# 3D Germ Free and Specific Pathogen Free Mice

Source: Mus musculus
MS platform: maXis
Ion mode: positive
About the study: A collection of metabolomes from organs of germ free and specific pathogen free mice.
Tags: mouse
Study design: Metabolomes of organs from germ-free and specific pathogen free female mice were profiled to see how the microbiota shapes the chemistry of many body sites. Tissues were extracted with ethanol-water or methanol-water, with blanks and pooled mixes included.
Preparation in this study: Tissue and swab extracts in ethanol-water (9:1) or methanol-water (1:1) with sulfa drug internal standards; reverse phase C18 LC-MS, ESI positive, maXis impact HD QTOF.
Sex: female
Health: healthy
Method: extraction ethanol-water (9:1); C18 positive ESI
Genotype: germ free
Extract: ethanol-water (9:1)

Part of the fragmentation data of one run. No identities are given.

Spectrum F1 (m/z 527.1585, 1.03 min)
153.0921 16
159.0312 100
176.0798 14
190.2135 13
215.0918 15
267.1293 14
320.1127 13
353.8259 15
365.1245 16
366.0329 15

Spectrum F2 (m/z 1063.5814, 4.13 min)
478.2601 47
479.2621 22
496.2714 100
497.2748 39
512.2696 14
514.2812 66
515.2869 24
516.2869 12
530.2785 19
532.2934 21

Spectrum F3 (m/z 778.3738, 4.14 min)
460.2478 18
462.2670 23
463.2624 25
478.2603 22
480.2742 100
481.2787 26
496.2718 44
498.2878 20
499.2916 26
514.2848 23

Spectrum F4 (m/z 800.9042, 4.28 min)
126.0269 24
215.1382 13
271.0616 14
462.2638 33
463.2663 17
480.2772 100
481.2797 50
498.2840 33
516.1807 34
516.2969 12

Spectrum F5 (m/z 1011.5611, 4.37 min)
337.2514 8
462.2646 15
478.2599 16
479.2586 8
480.2750 48
481.2793 19
496.2713 100
497.2726 25
498.2850 57
499.2834 17

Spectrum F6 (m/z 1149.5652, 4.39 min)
163.0664 32
205.0716 100
337.1118 24
421.3502 40
439.3545 42
440.3587 32
457.3708 24
480.2767 35
638.3593 29
638.8528 23

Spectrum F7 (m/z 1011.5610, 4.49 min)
126.0295 9
462.2667 12
478.2560 14
480.2744 36
481.2814 11
496.2713 100
497.2741 26
498.2851 60
499.2867 15
500.2906 8

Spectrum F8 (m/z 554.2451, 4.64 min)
113.0736 5
141.0231 5
154.9076 5
184.0850 7
263.1396 6
319.2393 6
394.2823 5
518.2274 10
536.2351 9
554.2439 100

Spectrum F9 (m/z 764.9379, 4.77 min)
337.2503 23
462.2654 100
463.2686 43
464.2732 11
480.2758 72
481.2797 21
498.2905 65
499.2881 18
516.2955 28
521.2972 9

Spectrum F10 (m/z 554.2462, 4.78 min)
81.9847 4
219.1098 4
398.2230 4
426.2119 4
500.2076 6
516.1896 4
536.2347 12
537.2371 10
538.2651 6
554.2432 100

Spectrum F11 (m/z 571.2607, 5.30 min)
84.0840 11
146.0863 9
213.1635 13
297.1285 9
457.3252 10
475.2942 9
475.3434 11
502.2923 10
553.2518 10
571.2617 100

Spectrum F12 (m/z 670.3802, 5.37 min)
148.0072 12
165.0935 14
308.1520 11
333.2438 35
435.2667 19
494.3443 100
494.4128 12
495.3518 46
496.3589 18
670.3766 51

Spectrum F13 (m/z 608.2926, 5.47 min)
101.1132 16
110.1131 18
188.1629 16
217.0874 15
311.1182 15
368.0970 15
419.2686 21
449.2846 17
572.2690 16
608.2933 100

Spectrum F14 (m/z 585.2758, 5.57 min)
121.1144 12
197.1621 12
262.1129 11
297.1248 24
298.1277 11
319.2451 12
401.0445 13
567.2623 24
583.2512 19
585.2757 100

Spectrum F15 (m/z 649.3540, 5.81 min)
121.1080 16
313.9578 12
463.3268 15
473.3196 100
473.3824 16
473.9643 14
474.3255 33
525.2756 12
601.2494 13
649.3606 16

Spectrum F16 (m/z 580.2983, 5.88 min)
86.9401 11
151.1505 12
298.2258 12
323.1930 14
367.1367 12
414.2206 12
544.2705 12
562.2850 12
564.2516 12
580.2945 100

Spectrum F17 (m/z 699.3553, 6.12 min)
126.1375 13
317.1894 13
333.1795 100
333.2396 13
334.1830 19
474.2604 25
492.8123 13
546.3385 14
587.3383 15
699.3514 21

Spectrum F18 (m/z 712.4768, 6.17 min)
157.0950 13
280.2638 100
280.3297 18
281.1490 15
281.2687 17
348.7072 13
437.1947 28
438.2037 18
453.1740 15
549.4899 16

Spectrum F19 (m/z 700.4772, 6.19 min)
154.0800 4
184.0773 8
208.0661 5
238.2573 5
268.2650 100
269.2679 22
286.2735 15
437.1892 9
438.2019 5
439.1941 5

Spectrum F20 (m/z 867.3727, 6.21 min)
104.1154 4
385.2664 4
416.7253 4
438.1961 5
446.3201 5
453.1668 100
453.2863 6
454.1677 23
455.1662 13
456.1671 6

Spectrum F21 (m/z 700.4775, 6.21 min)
119.0944 18
184.0736 19
229.1596 14
238.2474 28
268.2636 100
269.2675 35
286.2725 17
287.2819 17
437.1930 14
439.2052 13

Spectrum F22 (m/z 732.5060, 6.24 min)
117.0978 2
282.2787 11
283.2852 5
300.2910 13
301.2917 6
318.3005 100
319.3058 24
319.3560 2
320.3085 3
437.1935 3

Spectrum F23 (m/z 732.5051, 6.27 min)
151.0770 8
175.1351 7
282.2796 22
283.2812 9
300.2888 30
301.2929 7
318.3004 100
319.3033 11
340.2770 7
450.1758 8

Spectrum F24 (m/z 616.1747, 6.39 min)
212.1513 13
257.1046 10
385.3410 13
399.3181 14
516.3030 12
557.1599 56
558.1641 17
614.1710 16
614.2345 13
616.1738 100

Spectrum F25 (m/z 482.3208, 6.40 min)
84.0874 7
98.9897 11
104.1130 13
106.0936 7
125.0057 14
184.0763 100
215.1526 8
257.1237 7
299.2607 9
308.9443 7

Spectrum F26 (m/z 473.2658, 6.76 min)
120.9728 24
195.0069 18
216.9031 15
239.2369 15
290.9351 16
313.2738 54
375.1597 15
415.2250 21
430.1945 18
433.2315 100

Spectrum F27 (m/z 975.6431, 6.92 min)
184.0745 12
240.8075 8
417.2160 7
478.3228 7
480.3104 9
496.3387 100
496.4476 7
497.3393 54
498.3465 15
706.4697 7

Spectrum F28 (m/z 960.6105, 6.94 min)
339.2873 26
340.3073 5
462.2951 13
480.3060 100
481.3111 31
518.3141 6
519.3235 5
522.3541 34
523.3577 7
524.2664 6

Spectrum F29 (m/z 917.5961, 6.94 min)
266.2850 14
339.2884 51
340.2919 16
438.2957 70
439.3007 20
464.3095 12
480.3066 100
481.3071 38
502.2834 10
544.3397 11

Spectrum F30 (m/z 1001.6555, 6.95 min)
104.1151 5
184.0782 3
480.3029 5
482.3599 4
522.3534 100
523.3569 35
524.2690 6
524.3577 15
525.3638 4
544.3399 9

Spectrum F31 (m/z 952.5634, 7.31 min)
86.0638 10
269.1343 11
327.2831 16
341.3022 11
471.2475 23
471.3279 14
504.3028 100
505.3069 37
509.1861 12
601.3710 10

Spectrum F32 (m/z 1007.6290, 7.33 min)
88.0461 6
216.0602 5
341.3047 100
342.3081 22
343.3062 7
482.3211 70
483.3263 22
484.3234 6
524.4490 5
526.3069 14

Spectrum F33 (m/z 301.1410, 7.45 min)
98.9880 15
104.1138 28
136.9342 100
136.9590 15
154.9442 23
162.9502 21
172.9538 28
184.0772 27
192.9559 36
231.0046 15

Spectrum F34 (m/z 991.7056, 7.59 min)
104.1120 10
105.1183 6
178.8734 5
184.0769 9
468.3332 14
469.3353 5
524.3697 100
525.3683 25
526.3751 6
546.3543 7

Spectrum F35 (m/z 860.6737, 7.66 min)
346.2680 34
349.2688 13
466.3265 29
479.7809 12
481.8252 13
534.2658 12
537.3937 100
538.3918 43
539.3956 16
604.3141 12

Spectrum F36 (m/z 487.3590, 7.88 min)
142.9465 10
147.1260 10
187.0821 11
225.0942 10
274.1471 9
300.2995 12
306.1075 12
390.2002 12
471.3414 12
487.3576 100

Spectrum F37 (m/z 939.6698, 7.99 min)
425.2653 31
426.2686 7
426.2981 6
439.3295 6
537.3942 100
538.3965 29
539.2988 6
539.3935 13
540.3966 6
560.2599 6

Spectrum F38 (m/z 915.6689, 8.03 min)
119.0886 5
401.2719 5
402.2691 8
403.2715 5
425.2564 8
537.3915 100
537.4935 8
538.2531 6
538.3965 67
539.3907 18

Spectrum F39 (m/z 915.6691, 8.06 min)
87.1105 6
229.1576 7
386.3531 5
399.2036 9
404.3155 5
537.3915 100
538.2119 5
538.3932 31
539.3991 11
542.2670 5

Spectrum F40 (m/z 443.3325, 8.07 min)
82.0748 11
99.0333 16
160.0081 13
165.0949 12
176.9883 14
202.0685 18
229.1109 11
387.0765 14
440.2129 13
443.3330 100

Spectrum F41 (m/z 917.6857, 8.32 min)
145.1388 8
184.0763 8
385.2734 9
405.2907 9
518.3498 10
537.3932 100
538.3961 45
540.3355 24
540.3991 8
600.3954 8

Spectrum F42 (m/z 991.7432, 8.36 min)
155.0193 11
454.3270 14
494.3505 43
495.8372 11
496.3775 100
497.3728 49
498.4103 11
537.3853 21
556.3103 11
578.4500 12

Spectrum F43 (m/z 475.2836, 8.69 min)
134.9843 35
209.0209 27
241.8854 24
251.0485 100
252.0550 28
307.1109 85
341.3071 63
363.1697 73
364.1741 46
381.3022 21

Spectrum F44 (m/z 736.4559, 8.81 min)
142.0521 15
162.0212 20
165.0944 45
179.0525 74
180.0535 16
184.0789 28
308.0908 100
309.0895 41
310.0882 15
537.4052 19

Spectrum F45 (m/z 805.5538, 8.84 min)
184.0762 100
451.1918 5
497.2634 5
537.3926 14
538.4091 8
621.4862 10
622.4952 5
745.4711 9
747.4785 5
805.5547 6

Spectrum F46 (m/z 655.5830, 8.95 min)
96.0497 8
184.0818 7
184.8918 6
237.0804 6
337.2740 11
338.2723 7
339.1082 7
339.2883 100
340.2932 26
341.2919 8

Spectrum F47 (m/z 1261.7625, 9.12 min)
186.0777 4
204.0887 14
205.0940 3
366.1392 100
367.1394 18
368.1440 5
572.5255 4

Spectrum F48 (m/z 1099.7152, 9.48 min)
114.0758 9
144.0703 13
186.0816 31
204.0899 100
205.0934 15
366.1380 20
528.1874 15
572.5233 66
573.5278 38
734.5748 9

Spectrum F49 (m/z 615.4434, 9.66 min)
86.1119 19
144.0706 21
183.9580 16
188.1033 18
214.7804 15
397.3781 48
481.1763 14
583.5767 15
612.3937 19
615.4432 100

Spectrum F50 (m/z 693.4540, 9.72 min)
211.0945 9
347.2845 6
349.2715 6
351.2524 8
367.3184 22
368.3210 13
437.2126 10
505.3490 29
691.4578 8
693.4542 100

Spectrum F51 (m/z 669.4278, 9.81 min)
87.0531 28
88.0549 23
117.0998 14
145.0903 16
203.1293 23
233.1817 15
261.1758 30
649.7198 13
666.4606 13
669.4299 100

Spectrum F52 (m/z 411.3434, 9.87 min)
60.0079 8
146.1104 8
147.0851 9
161.1343 8
189.0230 8
190.0300 8
193.1943 10
197.1375 9
374.3480 9
411.3439 100

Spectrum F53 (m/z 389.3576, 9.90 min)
86.1062 10
111.0516 11
119.0670 12
121.0335 10
149.0283 100
150.0396 10
161.1340 9
189.1649 9
208.2180 10
218.0932 13

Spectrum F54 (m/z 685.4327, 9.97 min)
87.0484 15
117.0650 10
117.0973 10
260.9249 9
282.2856 12
291.1929 11
409.8066 12
497.2867 9
683.4459 10
685.4323 100

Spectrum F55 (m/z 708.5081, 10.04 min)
184.0751 41
495.2639 65
551.3254 35
552.3262 29
553.3262 19
607.3851 100
608.4009 24
663.4488 81
664.4597 31
665.4688 14

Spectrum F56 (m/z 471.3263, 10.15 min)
109.0854 12
191.0288 13
256.8823 11
317.1893 10
354.3163 10
457.1056 12
469.2509 11
469.3855 100
469.4432 20
471.3291 22

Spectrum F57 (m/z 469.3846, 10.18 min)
123.0427 5
123.0868 6
139.0848 5
159.0466 6
220.0054 7
324.7778 6
463.7373 5
467.2498 4
467.3564 5
469.3850 100

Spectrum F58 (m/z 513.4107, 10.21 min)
135.1275 11
161.1441 11
227.1804 9
244.9179 10
254.2570 10
325.7996 9
397.2046 9
411.2561 11
466.3694 10
513.4103 100

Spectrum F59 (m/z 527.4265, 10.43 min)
45.0715 8
133.1027 8
142.9441 12
239.0863 8
244.1784 9
443.3972 9
461.2542 8
525.2920 9
525.4582 12
527.4268 100

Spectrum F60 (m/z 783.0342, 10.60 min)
87.0510 34
184.0744 83
200.1240 82
229.1431 75
258.1645 53
287.6864 35
319.2087 36
721.4689 46
780.5542 100
783.0414 49

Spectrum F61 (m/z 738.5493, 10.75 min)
87.0625 11
116.0844 9
124.0903 9
164.9238 19
200.1267 8
502.3606 9
512.3154 9
735.4608 14
736.4795 14
738.5499 100

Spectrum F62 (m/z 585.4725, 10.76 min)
124.0969 13
218.1582 13
262.2554 60
263.2570 24
280.2702 23
289.1919 14
303.1691 14
443.7116 13
583.4596 25
585.4705 100

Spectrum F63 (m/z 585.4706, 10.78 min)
180.8920 17
234.1971 13
262.2548 61
263.2574 18
280.2613 13
281.2642 15
281.3013 18
537.4420 13
583.4325 16
585.4690 100

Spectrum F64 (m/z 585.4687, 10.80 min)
82.0767 11
118.0974 10
262.2552 43
264.2574 10
278.1373 10
280.2594 11
287.2343 9
300.3063 11
317.2102 9
585.4673 100

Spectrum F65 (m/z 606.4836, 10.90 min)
107.0893 12
160.0513 13
271.1115 13
282.3162 36
454.4940 12
494.9878 12
520.5840 18
603.4032 23
604.4079 23
606.4852 100

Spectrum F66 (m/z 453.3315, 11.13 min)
98.9896 12
123.1262 12
149.0242 12
158.0226 12
162.9123 11
187.0399 100
188.0455 16
261.2548 12
283.1213 12
393.0941 12

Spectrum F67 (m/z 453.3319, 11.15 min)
185.9905 11
187.0398 100
188.0439 11
205.0520 11
217.1196 13
221.0829 12
251.1256 10
257.1909 11
451.4300 11
453.3281 14

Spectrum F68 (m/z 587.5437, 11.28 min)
81.0787 16
94.0751 19
134.0217 17
249.2333 18
264.2717 32
265.2972 18
565.8824 16
585.5092 20
585.6286 16
587.5471 100

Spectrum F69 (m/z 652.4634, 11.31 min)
80.9543 17
82.9540 15
148.0820 16
177.0948 15
350.2560 15
369.1575 17
594.5035 100
595.5042 38
596.5096 15
596.5285 16

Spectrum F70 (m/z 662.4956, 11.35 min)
124.0953 11
164.9260 15
239.0987 10
459.2270 10
496.2734 11
579.6867 10
594.5107 100
595.5126 60
596.5203 11
660.4681 13

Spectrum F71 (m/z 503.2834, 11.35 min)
135.0068 18
137.0647 29
247.0459 20
443.4166 22
445.4155 23
457.2794 33
495.3527 18
501.3720 25
501.4263 31
503.2832 100

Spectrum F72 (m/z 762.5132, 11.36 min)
137.9278 20
157.1273 21
177.1192 18
184.0753 42
206.1401 44
594.5047 100
595.5110 26
758.5663 21
760.5757 18
762.5186 48

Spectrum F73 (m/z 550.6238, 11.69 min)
105.0765 24
128.1074 19
192.0763 23
195.1297 19
231.8144 17
256.2669 17
274.2500 19
376.3147 18
400.2086 19
550.6215 100

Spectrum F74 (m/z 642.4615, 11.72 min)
251.1136 12
370.1143 15
440.2599 15
509.0079 14
554.3054 14
584.4991 100
585.5038 46
639.3631 13
640.4391 18
640.9098 27

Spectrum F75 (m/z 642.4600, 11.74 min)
117.0954 13
203.1273 13
216.9241 12
231.1562 13
275.2085 12
545.3656 13
571.1158 14
584.4985 100
585.5049 66
587.5042 14

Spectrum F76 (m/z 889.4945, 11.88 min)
120.9695 21
138.9818 15
233.1727 16
387.2802 12
390.6910 12
407.2764 13
505.2358 100
506.2362 30
714.3052 15
889.5029 20

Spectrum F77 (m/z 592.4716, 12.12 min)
202.1245 15
203.1327 10
303.1380 8
563.4346 8
564.4370 9
576.4412 22
577.4406 15
579.4493 11
590.4057 9
592.4721 100

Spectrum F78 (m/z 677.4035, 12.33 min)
107.9721 16
164.9329 18
222.1179 17
324.9237 16
372.0691 17
611.3941 16
663.4902 15
675.3638 21
675.4464 23
677.4062 100

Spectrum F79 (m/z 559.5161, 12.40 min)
68.9691 25
125.9663 25
158.9644 27
216.9212 35
334.1889 27
389.1494 26
525.1541 25
535.7113 26
557.5207 33
559.5153 100

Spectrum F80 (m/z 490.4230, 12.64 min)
94.0711 17
133.1141 18
147.0858 26
165.0939 52
195.1080 17
207.1041 100
207.1353 16
208.1024 22
354.9786 16
488.4367 18

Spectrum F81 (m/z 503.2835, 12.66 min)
107.9673 12
166.1077 12
221.0096 12
233.0640 12
264.2689 12
335.1924 14
371.1619 16
380.1901 14
457.2789 27
503.2829 100

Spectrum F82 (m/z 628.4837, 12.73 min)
178.0497 12
291.9383 12
418.0183 12
559.2739 11
560.4984 100
560.5682 18
561.5009 47
562.5008 16
625.5556 27
626.5751 12

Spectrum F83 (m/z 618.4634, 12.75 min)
82.9544 32
107.9818 17
125.0066 17
349.0495 17
396.2596 18
485.1485 18
495.5587 26
560.5014 100
561.5080 38
602.4586 36

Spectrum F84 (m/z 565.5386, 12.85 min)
157.2002 5
239.0461 5
252.2721 23
262.2540 7
264.2699 100
265.2740 24
282.2793 34
546.5201 5
562.5048 7
563.5063 5

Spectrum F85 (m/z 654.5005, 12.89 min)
183.0679 15
185.0835 14
195.1855 13
267.1129 13
437.2815 18
586.5146 100
586.6244 22
587.5183 51
588.5199 16
652.5862 25

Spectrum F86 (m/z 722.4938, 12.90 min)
87.0490 15
200.1210 20
203.1266 18
233.1761 20
285.1323 17
400.7542 17
510.3349 15
586.5148 100
587.5121 28
685.4244 16

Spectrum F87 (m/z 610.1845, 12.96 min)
221.0835 17
239.0951 32
282.3174 35
285.0139 29
299.0630 32
355.0713 100
356.0685 23
357.0673 18
400.9821 14
418.9932 21

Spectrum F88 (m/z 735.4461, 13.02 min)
175.1365 18
242.1103 17
270.9697 17
309.0175 22
415.2803 22
424.7520 21
677.3757 20
691.4636 16
733.5342 18
735.4453 100

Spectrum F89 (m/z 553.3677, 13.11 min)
107.9774 15
160.0408 14
187.9966 14
226.9498 17
256.9870 21
309.1334 14
313.1833 21
383.3546 15
550.6248 100
551.6257 29

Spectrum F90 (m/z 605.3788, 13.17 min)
104.1131 15
130.1654 13
172.0857 14
282.3133 19
404.9117 15
536.3264 14
537.3943 100
538.3939 52
539.4073 32
559.5301 18

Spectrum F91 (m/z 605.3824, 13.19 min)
282.3261 12
451.2692 12
455.1710 12
537.3924 100
537.4755 16
538.2916 12
538.3973 38
539.4057 24
540.4106 16
603.4057 22
